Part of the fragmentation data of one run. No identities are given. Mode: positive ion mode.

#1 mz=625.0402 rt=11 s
	393.9707 = 290
	413.9781 = 201
	455.9896 = 215
	475.9929 = 265
	477.9892 = 424
	540.0067 = 1182
	558.0176 = 353
	622.0289 = 9999
	623.0320 = 2010

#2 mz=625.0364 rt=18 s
	393.9708 = 269
	455.9855 = 211
	475.9947 = 265
	477.9891 = 445
	540.0065 = 1299
	558.0162 = 393
	622.0289 = 9999
	623.0311 = 1926

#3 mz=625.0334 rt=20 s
	393.9713 = 270
	455.9872 = 242
	475.9933 = 271
	477.9887 = 471
	540.0062 = 1193
	558.0178 = 367
	622.0287 = 9999
	623.0318 = 1955

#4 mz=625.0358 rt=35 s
	393.9709 = 256
	475.9951 = 256
	477.9887 = 531
	540.0056 = 1216
	558.0169 = 438
	622.0286 = 9999
	623.0320 = 1972

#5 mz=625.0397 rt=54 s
	393.9701 = 293
	455.9868 = 225
	475.9936 = 250
	477.9898 = 420
	540.0062 = 1167
	558.0168 = 338
	622.0289 = 9999
	623.0322 = 1958

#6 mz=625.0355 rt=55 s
	393.9712 = 277
	413.9764 = 202
	455.9870 = 227
	475.9951 = 222
	477.9887 = 415
	540.0062 = 1146
	558.0174 = 366
	622.0286 = 9999
	623.0317 = 2051

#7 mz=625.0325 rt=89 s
	393.9707 = 266
	455.9859 = 236
	475.9934 = 291
	477.9898 = 433
	540.0057 = 1237
	558.0172 = 410
	622.0286 = 9999
	623.0315 = 2038

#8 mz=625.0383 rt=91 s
	393.9713 = 249
	455.9881 = 216
	475.9940 = 275
	477.9901 = 396
	540.0069 = 1180
	558.0154 = 330
	622.0284 = 9999
	623.0318 = 1958

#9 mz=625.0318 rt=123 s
	393.9699 = 229
	455.9872 = 214
	475.9922 = 270
	477.9890 = 469
	540.0059 = 1244
	558.0153 = 391
	622.0285 = 9999
	623.0312 = 1932

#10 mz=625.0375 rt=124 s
	393.9713 = 308
	455.9862 = 247
	475.9938 = 260
	477.9898 = 413
	540.0059 = 1165
	558.0164 = 348
	622.0289 = 9999
	623.0321 = 2068

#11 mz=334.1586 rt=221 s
	91.0559 = 449
	163.0336 = 669
	164.0397 = 5239
	165.0470 = 9999
	166.0500 = 1005
	299.1223 = 698
	316.1472 = 2605
	317.1314 = 4863
	318.1338 = 625
	334.1588 = 4492

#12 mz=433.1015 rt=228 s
	133.0737 = 791
	165.0486 = 680
	177.0494 = 754
	187.0843 = 570
	203.0645 = 1265
	221.0740 = 9999
	222.0773 = 2023
	269.0578 = 699
	351.1293 = 1254
	353.1437 = 1765

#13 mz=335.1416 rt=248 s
	131.0029 = 327
	164.0399 = 8222
	165.0203 = 296
	165.0480 = 9999
	166.0394 = 784
	167.0418 = 463
	171.0904 = 242
	317.1295 = 2235
	318.1353 = 280
	335.1418 = 5561

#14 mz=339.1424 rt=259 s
	133.0757 = 5048
	165.0486 = 1716
	177.0475 = 9999
	178.0507 = 1671
	209.0788 = 506
	245.1090 = 525

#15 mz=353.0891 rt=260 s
	131.0673 = 758
	132.0751 = 792
	133.0751 = 970
	145.0794 = 574
	165.0478 = 5805
	189.0469 = 9999
	190.0529 = 1427
	192.0474 = 547
	221.0205 = 2152
	293.1339 = 560

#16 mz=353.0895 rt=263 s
	131.0009 = 639
	131.0712 = 2937
	165.0478 = 6742
	166.0537 = 618
	189.0473 = 9999
	190.0529 = 1459
	221.0208 = 2944
	237.1091 = 611
	293.1359 = 542

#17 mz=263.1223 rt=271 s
	164.0409 = 9999
	165.0485 = 8910
	166.0471 = 545
	167.0435 = 545
	263.1215 = 2330

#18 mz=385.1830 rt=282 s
	132.0686 = 601
	145.0659 = 1582
	155.0865 = 541
	165.0485 = 9999
	166.0507 = 1481
	173.0957 = 1743
	174.1008 = 500
	201.1272 = 2270
	202.1298 = 782
	255.1195 = 657

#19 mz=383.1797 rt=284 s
	107.0496 = 363
	145.0656 = 767
	145.1016 = 455
	165.0483 = 9999
	166.0504 = 798
	167.0414 = 584
	173.0959 = 1932
	174.0987 = 484
	201.1258 = 2688
	202.1295 = 796

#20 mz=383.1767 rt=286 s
	123.0446 = 754
	135.0812 = 591
	144.0582 = 559
	165.0479 = 9999
	166.0499 = 598
	173.0953 = 1904
	177.0909 = 857
	201.1247 = 2832
	229.1110 = 1215
	230.1163 = 630

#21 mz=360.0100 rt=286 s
	97.0640 = 436
	143.0022 = 359
	143.0779 = 281
	165.0477 = 9999
	166.0477 = 590
	192.9671 = 278
	345.1627 = 409
	345.1975 = 2108
	346.2044 = 446

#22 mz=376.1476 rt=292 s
	163.0321 = 2282
	184.0760 = 1482
	185.0826 = 4926
	186.0911 = 2046
	213.1157 = 5561
	214.1223 = 5859
	216.0485 = 1557
	244.0777 = 1041
	342.1577 = 949
	376.1482 = 9999

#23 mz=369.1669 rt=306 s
	121.0289 = 2759
	149.0609 = 9999
	165.0482 = 662
	191.0344 = 554
	203.0229 = 669
	203.0634 = 892
	205.1210 = 2956
	206.1272 = 675
	309.1746 = 522
	367.1514 = 618

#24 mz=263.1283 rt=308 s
	106.0651 = 461
	107.0725 = 604
	131.0633 = 213
	132.0691 = 218
	146.0745 = 225
	157.0174 = 220
	247.0975 = 1138
	248.1055 = 3266
	249.1109 = 527
	263.1284 = 9999

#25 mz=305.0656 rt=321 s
	133.0757 = 1324
	163.0331 = 6181
	164.0398 = 9999
	165.0431 = 1131
	253.0577 = 514
	284.0663 = 1355
	285.0674 = 901
	287.0339 = 677

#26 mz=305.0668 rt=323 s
	133.0738 = 839
	136.0226 = 962
	139.0097 = 882
	163.0317 = 6342
	164.0390 = 9999
	165.0438 = 876
	253.0575 = 1233
	284.0712 = 1949
	285.0779 = 1141
	287.0390 = 876

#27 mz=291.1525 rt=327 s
	95.0883 = 518
	132.0677 = 524
	163.0358 = 493
	164.0397 = 9999
	165.0485 = 6244
	167.0471 = 456
	242.2461 = 1363
	291.1512 = 3069

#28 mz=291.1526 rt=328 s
	163.0307 = 514
	164.0405 = 7704
	165.0476 = 9999
	166.0558 = 995
	171.0337 = 520
	177.0044 = 426
	291.1512 = 3220

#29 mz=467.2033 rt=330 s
	111.0824 = 482
	133.0744 = 2182
	179.0283 = 9999
	179.0670 = 494
	180.0311 = 1876
	181.0237 = 659
	197.0380 = 8222
	198.0407 = 1406
	235.0921 = 494
	398.2376 = 1306

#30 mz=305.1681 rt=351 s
	107.0723 = 230
	132.0683 = 458
	133.0766 = 231
	163.0327 = 786
	164.0400 = 9999
	165.0472 = 9433
	166.0486 = 1246
	167.0442 = 440
	305.1682 = 3894

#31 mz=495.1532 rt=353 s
	119.0880 = 787
	124.9903 = 565
	165.0487 = 1621
	179.0278 = 740
	237.1028 = 706
	265.0996 = 545
	277.0755 = 605
	437.1930 = 9999
	438.1955 = 2610

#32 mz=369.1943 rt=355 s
	161.0946 = 614
	162.1055 = 502
	163.0332 = 3781
	164.0387 = 751
	165.0487 = 701
	190.1378 = 589
	191.1423 = 1916
	313.1383 = 2595
	314.1407 = 585
	369.1993 = 9999

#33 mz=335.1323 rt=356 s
	163.0342 = 744
	165.0483 = 616
	203.0669 = 817
	236.1174 = 9740
	237.1215 = 831
	261.1082 = 666
	293.0839 = 561
	294.0919 = 9999
	295.0950 = 1891
	335.1337 = 1767

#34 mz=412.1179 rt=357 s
	91.0560 = 654
	107.0840 = 1549
	119.0854 = 9999
	123.0432 = 545
	133.0732 = 898
	135.0800 = 1961
	165.0514 = 514
	253.0786 = 654
	260.1084 = 1070
	412.1158 = 9257

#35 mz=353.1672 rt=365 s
	121.0656 = 721
	133.0656 = 909
	161.0960 = 2293
	162.1018 = 489
	165.0481 = 9999
	166.0511 = 1582
	167.0473 = 682
	189.1239 = 707
	235.1026 = 479
	351.1836 = 455

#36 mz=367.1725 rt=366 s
	121.0624 = 973
	132.0698 = 679
	145.0630 = 1774
	163.1123 = 779
	165.0493 = 9999
	166.0503 = 944
	173.0956 = 1559
	201.1279 = 1251
	202.1298 = 651
	343.1803 = 679

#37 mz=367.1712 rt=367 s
	145.0643 = 644
	146.0671 = 379
	165.0483 = 9999
	166.0532 = 691
	167.0422 = 845
	173.0954 = 2259
	181.0879 = 355
	201.1275 = 2351
	202.1299 = 936
	237.1069 = 901

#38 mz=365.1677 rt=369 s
	107.0728 = 388
	145.0648 = 879
	158.0702 = 448
	165.0482 = 9999
	166.0516 = 917
	173.0952 = 1742
	174.0990 = 503
	199.1128 = 441
	201.1266 = 2357
	202.1300 = 423

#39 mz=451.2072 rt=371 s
	133.0645 = 1958
	151.0293 = 807
	159.0804 = 3476
	160.0814 = 516
	165.0480 = 854
	179.0274 = 9999
	180.0356 = 1442
	181.0225 = 629
	197.0372 = 5371
	449.2836 = 522

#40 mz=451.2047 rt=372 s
	133.0758 = 2082
	145.0661 = 424
	151.0326 = 756
	159.0790 = 3200
	165.0466 = 623
	179.0276 = 9999
	180.0296 = 720
	197.0366 = 3823
	198.0425 = 812
	449.2481 = 526

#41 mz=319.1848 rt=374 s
	106.0654 = 404
	163.0333 = 914
	164.0408 = 9189
	165.0480 = 9999
	166.0484 = 1085
	167.0376 = 302
	319.1830 = 6664

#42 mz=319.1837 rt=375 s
	123.0806 = 201
	132.0704 = 203
	163.0321 = 720
	164.0403 = 8368
	165.0473 = 9999
	166.0506 = 966
	167.0441 = 614
	319.1839 = 4272

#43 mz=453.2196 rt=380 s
	163.0326 = 469
	179.0271 = 600
	257.1549 = 356
	275.1620 = 297
	365.1335 = 334
	393.1995 = 947
	421.1945 = 9999
	422.1965 = 2658
	423.1974 = 921
	453.2194 = 2697

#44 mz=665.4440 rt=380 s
	123.0433 = 321
	295.1441 = 271
	663.4257 = 1462
	665.4449 = 9999

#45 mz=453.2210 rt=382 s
	179.0300 = 409
	193.0865 = 405
	197.0372 = 567
	267.1180 = 393
	393.2038 = 864
	405.1664 = 478
	421.1947 = 9999
	422.1972 = 2944
	423.1992 = 1138
	453.2170 = 1142

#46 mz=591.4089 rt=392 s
	179.0280 = 1177
	591.4061 = 9999

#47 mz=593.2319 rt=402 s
	119.0857 = 1559
	129.0542 = 388
	133.0670 = 394
	135.0803 = 478
	179.0268 = 4731
	249.1373 = 1597
	250.1422 = 434
	251.1505 = 555
	263.1281 = 683
	591.4088 = 9999

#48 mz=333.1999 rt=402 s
	81.0708 = 667
	83.0850 = 873
	109.1033 = 656
	135.1189 = 584
	163.0315 = 634
	164.0401 = 3921
	165.0470 = 9999
	166.0507 = 1662
	263.2344 = 606
	333.2013 = 3899

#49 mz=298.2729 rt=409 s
	83.0873 = 2735
	95.0867 = 4713
	109.0991 = 3382
	147.1198 = 4604
	149.1308 = 3633
	151.1120 = 3273
	158.1931 = 8240
	159.1156 = 2806
	186.2210 = 9999

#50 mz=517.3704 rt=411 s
	121.0610 = 459
	123.0412 = 515
	135.1171 = 521
	165.0471 = 2939
	166.0527 = 453
	195.1002 = 459
	223.0241 = 459
	255.1221 = 504
	517.3686 = 9999

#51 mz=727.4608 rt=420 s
	237.1124 = 169
	311.1493 = 140
	345.2390 = 164
	353.1903 = 129
	727.4598 = 9999

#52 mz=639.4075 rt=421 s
	199.0924 = 72
	293.1336 = 70
	339.2197 = 113
	345.2383 = 79
	357.2351 = 124
	375.2427 = 209
	553.2945 = 154
	639.4075 = 9999

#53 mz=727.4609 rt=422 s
	123.0431 = 173
	124.0428 = 191
	197.0753 = 266
	345.2339 = 323
	727.4606 = 9999

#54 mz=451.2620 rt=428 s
	133.0744 = 1118
	179.0274 = 9999
	180.0294 = 1050
	181.0240 = 693
	197.0374 = 5346
	198.0408 = 367
	199.0336 = 724
	237.1065 = 357
	251.1222 = 323
	421.1949 = 346

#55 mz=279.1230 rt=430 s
	81.0721 = 649
	106.0673 = 459
	136.0205 = 697
	163.0330 = 2070
	164.0409 = 9999
	165.0471 = 3313
	166.0387 = 590
	215.1422 = 879
	247.1188 = 416
	279.1212 = 467

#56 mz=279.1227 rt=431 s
	95.0866 = 604
	97.1060 = 673
	105.0679 = 502
	107.0859 = 530
	121.1004 = 655
	163.0328 = 2588
	164.0398 = 9999
	165.0469 = 3266
	215.1449 = 1089
	216.1481 = 559

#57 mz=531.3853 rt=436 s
	123.0435 = 726
	123.0792 = 367
	149.1350 = 350
	181.0924 = 341
	183.0607 = 389
	237.1097 = 474
	531.3881 = 9999

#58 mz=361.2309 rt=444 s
	109.1036 = 504
	164.0398 = 5253
	165.0476 = 9999
	166.0498 = 925
	361.2311 = 4772

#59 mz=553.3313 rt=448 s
	123.0442 = 1062
	181.0806 = 470
	295.1490 = 488
	323.1432 = 425
	343.2250 = 538
	376.3231 = 429
	393.2043 = 1107
	441.2104 = 1211
	551.3475 = 375
	553.3354 = 9999

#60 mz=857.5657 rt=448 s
	123.0394 = 719
	211.0904 = 537
	223.0932 = 680
	339.1740 = 635
	345.2426 = 622
	857.5601 = 9999

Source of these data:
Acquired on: maXis
Preparation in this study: Serum extracted with methanol; C18 reversed-phase UHPLC on Bruker maXis Q-TOF, positive mode LC-MS/MS.
Run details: run type: standard
Project: SD Zoo - Rhino serum - 2020
Keywords: Rhino, serum metabolome
MassIVE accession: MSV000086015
